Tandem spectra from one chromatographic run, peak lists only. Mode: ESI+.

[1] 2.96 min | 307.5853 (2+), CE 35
76.040 18
84.045 100
130.051 66
131.046 10
177.034 19
179.049 10
231.044 27
235.022 12
243.044 11
355.076 18

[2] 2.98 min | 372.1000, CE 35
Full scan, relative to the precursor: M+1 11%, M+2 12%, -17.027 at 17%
73.047 100
74.047 16
91.058 87
92.057 12
92.061 10
268.979 14
269.980 23
285.011 42
286.011 63
356.072 56

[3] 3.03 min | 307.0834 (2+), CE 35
76.040 19
84.045 100
130.051 78
131.046 11
177.034 22
179.049 11
231.044 32
235.022 13
243.045 11
355.076 18

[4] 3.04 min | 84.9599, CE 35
66.945 44
67.055 100

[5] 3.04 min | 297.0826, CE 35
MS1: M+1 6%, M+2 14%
61.995 8
73.047 80
91.058 55
190.857 9
206.220 8
225.043 22
265.021 18
267.000 83
281.052 73
283.031 100

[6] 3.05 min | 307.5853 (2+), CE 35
76.040 17
84.045 100
130.051 65
131.046 10
177.034 19
179.049 11
231.045 30
235.022 13
243.045 10
355.076 16

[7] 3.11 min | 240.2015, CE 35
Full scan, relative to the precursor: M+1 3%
63.086 47
114.982 51
115.067 52
122.013 52
160.046 49
192.957 56
230.957 54
240.203 100

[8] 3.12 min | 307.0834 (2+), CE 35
76.040 16
84.045 100
130.051 69
131.046 10
177.034 22
179.049 12
231.044 29
235.022 12
243.045 9
355.076 20

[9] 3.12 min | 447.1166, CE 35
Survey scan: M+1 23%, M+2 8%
73.047 91
91.058 59
149.046 31
167.056 28
225.044 14
343.017 21
359.030 23
360.031 33
361.027 100
431.088 18

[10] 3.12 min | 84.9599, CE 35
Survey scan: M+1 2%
56.965 100
62.786 46
64.623 45
66.544 51
70.988 48
74.686 47

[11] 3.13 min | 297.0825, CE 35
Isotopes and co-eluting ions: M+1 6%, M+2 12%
73.047 79
91.058 44
106.990 9
214.092 8
225.044 27
265.020 14
267.001 100
281.052 82
283.032 93
290.324 10

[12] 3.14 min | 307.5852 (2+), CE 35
76.040 17
84.045 100
130.051 72
131.046 9
177.034 18
179.049 11
231.044 27
235.022 14
243.045 10
355.076 18

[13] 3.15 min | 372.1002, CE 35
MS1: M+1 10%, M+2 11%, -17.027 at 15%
73.047 100
74.047 15
91.058 85
92.057 14
268.979 17
269.980 21
285.011 43
286.011 70
355.072 17
356.072 84

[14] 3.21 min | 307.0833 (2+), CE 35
76.040 17
84.045 100
130.051 73
162.023 11
177.034 20
179.049 11
231.044 30
235.022 13
257.078 10
355.076 20

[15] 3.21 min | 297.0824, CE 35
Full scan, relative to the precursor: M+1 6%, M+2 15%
60.084 7
73.047 60
91.058 36
225.044 24
229.002 7
265.020 14
267.000 100
275.945 7
281.052 65
283.032 94

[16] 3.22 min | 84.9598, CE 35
52.101 88
67.054 100
69.028 84
69.065 74

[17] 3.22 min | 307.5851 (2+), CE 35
76.040 17
84.045 100
130.051 66
131.046 9
162.023 9
177.034 21
179.049 10
231.045 28
235.021 11
355.076 20

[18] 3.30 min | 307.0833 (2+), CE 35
52.640 13
76.040 16
84.045 100
130.050 77
149.024 39
177.034 22
179.050 16
231.045 31
291.194 14
355.076 18

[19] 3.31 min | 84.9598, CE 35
54.571 77
62.592 82
70.542 79
77.772 100

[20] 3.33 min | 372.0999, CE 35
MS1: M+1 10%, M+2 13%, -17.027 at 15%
73.047 100
74.047 16
74.051 11
91.058 96
92.057 12
268.980 15
269.979 21
285.011 45
286.011 69
356.072 79

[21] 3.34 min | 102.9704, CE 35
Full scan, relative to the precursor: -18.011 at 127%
56.965 76
74.060 23
84.960 100

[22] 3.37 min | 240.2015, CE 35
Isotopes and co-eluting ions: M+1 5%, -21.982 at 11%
50.437 83
53.702 100
54.551 90
57.938 98
63.401 91
68.143 90
80.305 79
105.386 79
123.328 89
211.698 86

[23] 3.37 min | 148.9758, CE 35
54.947 4
56.965 21
60.987 6
78.998 15
84.960 100
97.008 23
102.971 7
106.992 4
111.024 17
125.003 10

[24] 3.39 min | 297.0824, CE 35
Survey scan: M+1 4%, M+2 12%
73.047 74
91.058 37
225.044 27
265.022 20
267.001 94
281.053 66
283.032 100

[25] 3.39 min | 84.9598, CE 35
53.989 69
67.055 100
68.288 79
82.632 71

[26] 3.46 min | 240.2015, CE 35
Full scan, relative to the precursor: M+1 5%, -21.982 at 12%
54.343 78
60.420 82
66.571 96
69.005 95
77.205 82
127.681 88
135.327 100
140.796 84

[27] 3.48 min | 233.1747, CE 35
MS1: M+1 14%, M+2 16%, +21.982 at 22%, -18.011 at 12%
57.034 100
59.050 41
81.070 10
86.097 11

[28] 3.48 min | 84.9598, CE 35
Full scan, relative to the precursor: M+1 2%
50.986 69
56.965 74
67.054 100
68.915 64

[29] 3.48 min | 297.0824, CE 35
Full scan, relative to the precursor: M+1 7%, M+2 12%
73.047 72
91.058 42
93.070 8
166.911 8
225.044 23
234.966 8
265.022 14
267.000 82
281.053 68
283.032 100

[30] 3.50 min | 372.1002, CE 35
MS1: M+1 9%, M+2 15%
73.047 100
74.047 13
91.058 81
92.057 14
268.979 14
269.979 20
285.011 42
286.011 64
355.072 11
356.072 77

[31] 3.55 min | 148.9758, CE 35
56.965 20
60.987 6
78.998 14
84.960 100
93.013 4
97.008 32
102.971 9
106.992 7
111.024 18
125.003 7

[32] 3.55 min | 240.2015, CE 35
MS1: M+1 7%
67.906 100
113.025 95
158.033 100
233.942 97

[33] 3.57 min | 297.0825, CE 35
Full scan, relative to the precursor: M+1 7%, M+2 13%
73.047 64
91.058 41
122.933 12
126.023 10
225.044 16
227.023 11
265.020 11
267.000 97
281.052 86
283.032 100

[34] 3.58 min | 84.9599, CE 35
67.055 100
81.059 90

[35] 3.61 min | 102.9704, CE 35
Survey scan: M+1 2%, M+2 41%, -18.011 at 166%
56.965 100
74.060 32
84.960 79

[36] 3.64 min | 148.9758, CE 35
56.965 20
60.987 4
78.998 17
84.960 100
93.013 3
97.008 26
102.971 10
106.992 7
111.024 16
125.003 6

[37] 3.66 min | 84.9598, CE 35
55.744 80
56.965 100
76.423 98

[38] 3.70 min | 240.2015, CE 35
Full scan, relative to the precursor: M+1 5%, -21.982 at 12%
59.176 41
59.520 48
66.255 41
69.001 43
76.115 47
78.770 42
173.537 100
222.730 61
223.303 45
240.203 53

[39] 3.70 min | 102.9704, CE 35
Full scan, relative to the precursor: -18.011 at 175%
56.965 98
60.045 38
74.060 34
76.926 33
83.994 32
84.960 100
94.955 32

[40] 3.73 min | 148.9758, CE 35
56.965 18
60.987 5
65.039 4
78.998 13
84.960 100
97.008 26
102.971 8
106.992 7
111.024 17
125.003 8

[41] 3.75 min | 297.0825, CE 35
73.047 55
91.058 35
174.190 13
220.861 12
225.044 20
265.022 20
267.001 71
268.945 13
281.052 74
283.031 100

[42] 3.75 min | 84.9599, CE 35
56.891 100
69.651 88

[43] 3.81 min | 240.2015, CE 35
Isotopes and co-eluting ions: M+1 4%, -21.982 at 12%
96.899 84
111.089 90
125.078 92
170.035 100

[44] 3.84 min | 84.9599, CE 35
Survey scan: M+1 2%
52.427 73
55.766 87
57.070 100

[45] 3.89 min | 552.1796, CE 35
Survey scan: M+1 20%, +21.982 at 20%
137.047 2
152.057 100
284.100 13

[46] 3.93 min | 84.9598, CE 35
56.965 100
67.029 92

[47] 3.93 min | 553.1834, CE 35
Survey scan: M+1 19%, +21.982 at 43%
58.905 83
112.040 85
152.058 100
155.038 78
161.955 76
273.718 81

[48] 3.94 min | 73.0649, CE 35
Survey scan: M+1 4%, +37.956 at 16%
55.055 100
73.065 66

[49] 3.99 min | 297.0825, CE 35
73.047 58
91.058 36
136.124 13
164.946 13
167.975 12
208.112 10
225.044 23
267.000 76
281.052 64
283.032 100

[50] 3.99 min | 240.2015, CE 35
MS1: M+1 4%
52.369 43
59.075 45
64.431 45
76.465 43
77.229 43
85.267 53
101.476 48
127.468 45
173.537 100
240.203 73

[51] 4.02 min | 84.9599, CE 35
56.965 98
67.055 100
79.094 72

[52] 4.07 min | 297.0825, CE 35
73.047 75
91.058 30
118.956 16
218.048 14
225.044 36
235.998 15
267.001 96
281.053 85
283.032 100

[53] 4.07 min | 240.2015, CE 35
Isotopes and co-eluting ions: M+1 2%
50.995 51
81.023 45
86.875 48
164.004 50
165.947 44
240.203 100

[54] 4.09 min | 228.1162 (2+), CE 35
84.045 81
86.097 16
96.045 40
110.072 100
130.051 33
142.051 11
156.078 95
196.601 38
219.604 21
269.162 17

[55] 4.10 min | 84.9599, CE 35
55.864 72
62.622 86
64.195 73
67.055 100

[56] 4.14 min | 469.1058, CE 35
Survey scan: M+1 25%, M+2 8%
55.891 32
63.998 34
162.022 100
164.038 64
177.033 49
231.045 60
231.836 33
340.065 81
394.077 37
433.373 35

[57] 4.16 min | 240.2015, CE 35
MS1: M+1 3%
82.998 84
85.878 74
102.978 70
102.982 86
186.157 94
240.203 100

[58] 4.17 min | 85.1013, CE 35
53.621 77
56.965 87
66.794 100
67.055 93

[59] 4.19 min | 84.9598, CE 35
56.965 100
63.017 55

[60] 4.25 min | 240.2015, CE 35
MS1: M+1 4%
69.101 72
81.091 79
148.076 83
158.969 79
194.082 83
240.203 100

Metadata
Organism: Vibrio cholerae
Instrument: Thermo Fusion Orbitrap
Strain: N16961 background
Method: rp pos
Material: bacterial cells
Genotype: wild type
Sample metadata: sample source: Bacterial origin
Study: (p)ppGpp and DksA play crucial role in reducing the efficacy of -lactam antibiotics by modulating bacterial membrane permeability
